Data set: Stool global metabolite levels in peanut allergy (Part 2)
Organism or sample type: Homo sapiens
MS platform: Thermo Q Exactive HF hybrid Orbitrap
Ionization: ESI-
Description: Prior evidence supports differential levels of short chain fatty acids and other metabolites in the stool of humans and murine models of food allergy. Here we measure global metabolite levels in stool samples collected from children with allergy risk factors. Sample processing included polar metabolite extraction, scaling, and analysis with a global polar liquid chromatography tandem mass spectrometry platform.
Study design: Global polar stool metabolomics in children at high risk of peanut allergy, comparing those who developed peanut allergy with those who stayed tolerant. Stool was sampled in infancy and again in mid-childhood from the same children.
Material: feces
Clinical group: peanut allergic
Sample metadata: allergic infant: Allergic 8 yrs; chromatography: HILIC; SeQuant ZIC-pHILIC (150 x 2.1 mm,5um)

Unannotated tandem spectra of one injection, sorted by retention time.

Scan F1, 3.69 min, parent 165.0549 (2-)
# INTERMEDIATE [10-50%]
72.992, 119.049
# DOMINANT [50-100%]
147.045, 165.055

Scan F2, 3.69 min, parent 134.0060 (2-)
# INTERMEDIATE [10-50%]
57.975
# DOMINANT [50-100%]
134.006

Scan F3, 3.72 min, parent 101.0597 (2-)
# MINOR [0-10%]
56.995, 58.937, 60.992, 68.067, 69.504, 72.077, 75.377, 75.417, 76.441, 77.841, 77.875, 77.943, 78.524, 78.820, 78.872, 82.070, 82.259, 82.296, 82.367, 83.277, 90.851
# DOMINANT [50-100%]
101.060

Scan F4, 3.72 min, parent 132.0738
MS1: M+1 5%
# INTERMEDIATE [10-50%]
85.065
# DOMINANT [50-100%]
86.068, 132.074

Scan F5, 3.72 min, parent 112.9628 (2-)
# DOMINANT [50-100%]
68.995

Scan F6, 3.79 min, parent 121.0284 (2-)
# MINOR [0-10%]
91.018, 92.026, 93.034, 95.012, 108.021
# DOMINANT [50-100%]
121.029

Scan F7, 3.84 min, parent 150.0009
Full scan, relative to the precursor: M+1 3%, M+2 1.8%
# MINOR [0-10%]
108.044, 122.006
# DOMINANT [50-100%]
150.001

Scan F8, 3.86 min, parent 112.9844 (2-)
# MINOR [0-10%]
112.985
# DOMINANT [50-100%]
68.995

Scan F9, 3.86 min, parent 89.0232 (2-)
# MINOR [0-10%]
66.534, 70.694, 71.013, 71.912, 72.184, 72.368, 75.300, 75.305, 75.551, 75.800, 78.922, 81.430, 82.382, 82.435, 82.553, 86.224, 86.256, 86.363, 92.316, 95.085, 96.224, 98.597, 100.995, 102.876, 107.876
# DOMINANT [50-100%]
89.023

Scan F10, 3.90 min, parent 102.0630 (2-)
# MINOR [0-10%]
53.490, 54.420, 58.937, 64.417, 65.711, 69.534, 72.403, 72.456, 72.554, 75.587, 75.665, 75.710, 75.715, 75.848, 79.116, 79.855, 82.753, 82.790, 96.225, 107.881
# DOMINANT [50-100%]
102.063

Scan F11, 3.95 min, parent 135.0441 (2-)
# INTERMEDIATE [10-50%]
52.643, 54.130, 57.975, 67.019, 72.622, 72.626, 75.788, 77.949, 79.224, 82.525, 82.843, 82.865, 82.893, 83.546, 107.885, 121.790, 133.303, 138.576
# DOMINANT [50-100%]
91.054, 135.044

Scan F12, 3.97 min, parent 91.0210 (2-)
# MINOR [0-10%]
75.961
# INTERMEDIATE [10-50%]
59.966, 91.021
# DOMINANT [50-100%]
74.990, 93.000

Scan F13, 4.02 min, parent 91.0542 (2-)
# MINOR [0-10%]
75.961
# INTERMEDIATE [10-50%]
59.966
# DOMINANT [50-100%]
74.990, 93.000

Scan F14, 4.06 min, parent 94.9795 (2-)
# INTERMEDIATE [10-50%]
94.980
# DOMINANT [50-100%]
76.969

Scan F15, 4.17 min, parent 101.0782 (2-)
# DOMINANT [50-100%]
75.636, 75.687, 79.034, 82.667

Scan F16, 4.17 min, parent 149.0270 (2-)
# MINOR [0-10%]
58.935, 63.854, 72.449, 75.747, 79.029, 79.146, 79.152, 79.183, 82.660, 82.691, 82.785, 82.859, 82.886, 86.360, 86.632, 95.033, 99.239, 101.023, 113.764, 133.219, 133.229, 155.392
# DOMINANT [50-100%]
149.027

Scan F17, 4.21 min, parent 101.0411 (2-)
# DOMINANT [50-100%]
101.060

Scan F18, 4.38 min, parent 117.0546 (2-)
# DOMINANT [50-100%]
71.049, 117.055

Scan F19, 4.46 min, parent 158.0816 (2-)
# MINOR [0-10%]
74.023, 102.055
# INTERMEDIATE [10-50%]
88.039, 114.092
# DOMINANT [50-100%]
116.071, 158.082

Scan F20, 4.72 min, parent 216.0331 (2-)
# MINOR [0-10%]
136.039, 200.002
# INTERMEDIATE [10-50%]
79.956, 80.964
# DOMINANT [50-100%]
201.010, 216.033

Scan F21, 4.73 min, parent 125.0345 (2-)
# MINOR [0-10%]
58.933, 69.510, 70.692, 75.671, 75.682, 75.723, 75.783, 77.940, 79.070, 79.130, 79.156, 82.678, 82.734, 82.766, 82.772, 86.659, 95.458, 95.690, 96.221, 99.621, 100.071, 101.105, 107.878, 117.131, 133.274, 133.945, 142.562
# DOMINANT [50-100%]
125.035

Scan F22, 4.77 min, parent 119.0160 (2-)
# INTERMEDIATE [10-50%]
58.337, 78.231, 108.734
# DOMINANT [50-100%]
58.937, 63.703, 67.766, 71.049, 76.441, 78.305, 78.365, 78.442, 81.966, 90.061, 107.880, 117.298, 121.785, 126.184, 133.514, 133.524

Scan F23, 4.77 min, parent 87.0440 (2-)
# MINOR [0-10%]
54.128, 58.935, 67.802, 70.699, 71.791, 74.886, 74.891, 74.949, 78.301, 78.320, 80.721, 81.846, 81.852, 81.857, 81.862, 81.904, 81.918, 81.924, 89.890, 89.906, 89.913, 99.112, 104.256
# DOMINANT [50-100%]
87.044

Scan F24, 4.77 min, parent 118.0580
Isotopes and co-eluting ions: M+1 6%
# MINOR [0-10%]
54.029, 58.936, 77.944
# INTERMEDIATE [10-50%]
71.049
# DOMINANT [50-100%]
72.052, 118.058

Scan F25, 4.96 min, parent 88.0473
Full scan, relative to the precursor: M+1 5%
# MINOR [0-10%]
66.756, 67.251, 69.598, 75.628, 75.746, 77.393, 79.054
# DOMINANT [50-100%]
88.047

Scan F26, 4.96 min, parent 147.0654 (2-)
# MINOR [0-10%]
129.054
# DOMINANT [50-100%]
71.049, 147.065

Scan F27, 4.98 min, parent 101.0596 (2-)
# MINOR [0-10%]
56.995, 60.992, 69.454, 70.698, 75.533, 78.929, 82.553, 82.686, 86.365, 90.365, 104.949, 105.003, 107.880, 110.740
# DOMINANT [50-100%]
101.060

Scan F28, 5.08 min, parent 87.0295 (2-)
# DOMINANT [50-100%]
87.044

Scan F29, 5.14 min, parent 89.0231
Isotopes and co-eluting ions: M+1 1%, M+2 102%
# MINOR [0-10%]
58.932, 82.053
# DOMINANT [50-100%]
89.023

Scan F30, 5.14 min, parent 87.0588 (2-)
# DOMINANT [50-100%]
87.044

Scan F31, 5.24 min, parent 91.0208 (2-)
# MINOR [0-10%]
75.961
# INTERMEDIATE [10-50%]
59.966, 91.021
# DOMINANT [50-100%]
74.990, 93.000

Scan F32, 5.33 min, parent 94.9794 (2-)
# INTERMEDIATE [10-50%]
94.980
# DOMINANT [50-100%]
76.969

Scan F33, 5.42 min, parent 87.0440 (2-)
# DOMINANT [50-100%]
87.044

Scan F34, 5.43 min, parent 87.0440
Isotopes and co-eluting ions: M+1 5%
# DOMINANT [50-100%]
87.044

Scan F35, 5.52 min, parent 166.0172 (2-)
# MINOR [0-10%]
80.964, 138.054
# INTERMEDIATE [10-50%]
79.956
# DOMINANT [50-100%]
166.017

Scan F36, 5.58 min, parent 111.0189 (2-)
# MINOR [0-10%]
64.417, 66.830, 69.755, 70.698, 71.292, 75.280, 76.109, 78.884, 83.047, 83.143, 100.163
# DOMINANT [50-100%]
111.019

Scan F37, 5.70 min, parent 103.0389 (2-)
# DOMINANT [50-100%]
57.033, 103.039

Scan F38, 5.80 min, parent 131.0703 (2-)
# MINOR [0-10%]
57.033, 87.080, 129.054
# INTERMEDIATE [10-50%]
71.049, 113.060
# DOMINANT [50-100%]
85.065, 131.070

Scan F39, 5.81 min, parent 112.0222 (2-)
# MINOR [0-10%]
54.123, 60.582, 69.366, 75.414, 75.463, 77.936, 78.804, 80.851, 82.365, 96.217, 99.761
# DOMINANT [50-100%]
112.023

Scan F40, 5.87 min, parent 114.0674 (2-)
# MINOR [0-10%]
78.555
# INTERMEDIATE [10-50%]
51.399, 54.130, 59.984, 70.703, 74.141, 74.886, 75.130, 77.948, 78.509, 80.743, 82.002, 85.984, 99.214, 116.290, 155.107, 155.690, 159.076, 220.646
# DOMINANT [50-100%]
71.012, 85.028, 127.075, 141.091

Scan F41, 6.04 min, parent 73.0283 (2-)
# MINOR [0-10%]
75.426, 75.489
# DOMINANT [50-100%]
73.028

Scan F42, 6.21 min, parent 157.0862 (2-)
# MINOR [0-10%]
70.700, 75.608, 82.636, 95.171, 107.884, 133.231
# DOMINANT [50-100%]
157.086

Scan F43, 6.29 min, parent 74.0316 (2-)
# MINOR [0-10%]
66.765, 69.449, 83.039, 86.550
# DOMINANT [50-100%]
74.032

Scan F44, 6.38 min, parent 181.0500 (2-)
# MINOR [0-10%]
107.049
# INTERMEDIATE [10-50%]
72.992, 119.049, 134.036, 135.044
# DOMINANT [50-100%]
163.039, 181.050

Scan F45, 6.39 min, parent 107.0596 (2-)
# INTERMEDIATE [10-50%]
52.402, 57.995, 75.169, 75.174, 77.938, 78.547, 78.608, 82.047, 82.052, 82.139, 82.158, 82.164, 82.169, 86.030, 86.359, 90.161, 90.167, 90.182, 96.222, 98.149, 121.776, 122.717
# DOMINANT [50-100%]
71.012

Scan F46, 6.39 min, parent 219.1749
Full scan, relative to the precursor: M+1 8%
# MINOR [0-10%]
72.992, 77.943, 201.076
# DOMINANT [50-100%]
219.175

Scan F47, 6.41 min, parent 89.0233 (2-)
# MINOR [0-10%]
52.209, 52.943, 54.129, 54.520, 59.012, 63.700, 69.397, 69.451, 70.696, 71.012, 75.339, 75.521, 75.578, 77.944, 86.362, 87.007, 95.139, 96.226
# DOMINANT [50-100%]
89.023

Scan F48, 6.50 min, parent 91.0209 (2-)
# MINOR [0-10%]
75.961
# INTERMEDIATE [10-50%]
59.966, 91.021
# DOMINANT [50-100%]
74.990, 93.000

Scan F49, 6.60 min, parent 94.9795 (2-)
# INTERMEDIATE [10-50%]
94.980
# DOMINANT [50-100%]
76.969

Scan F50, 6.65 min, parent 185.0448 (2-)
# MINOR [0-10%]
57.033, 69.033, 71.013, 73.028, 83.013, 87.008, 98.011, 99.019, 113.034, 115.039, 125.035, 137.071, 139.040, 141.019, 141.055, 155.668
# INTERMEDIATE [10-50%]
55.018, 59.013, 85.028, 99.044, 111.008, 113.023, 123.044, 125.023, 142.061, 143.035, 167.034
# DOMINANT [50-100%]
185.045

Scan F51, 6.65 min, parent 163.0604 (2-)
# MINOR [0-10%]
59.013, 73.028, 75.008, 75.044, 87.008, 115.039, 135.044, 145.050, 155.535
# INTERMEDIATE [10-50%]
119.049
# DOMINANT [50-100%]
133.050, 163.061
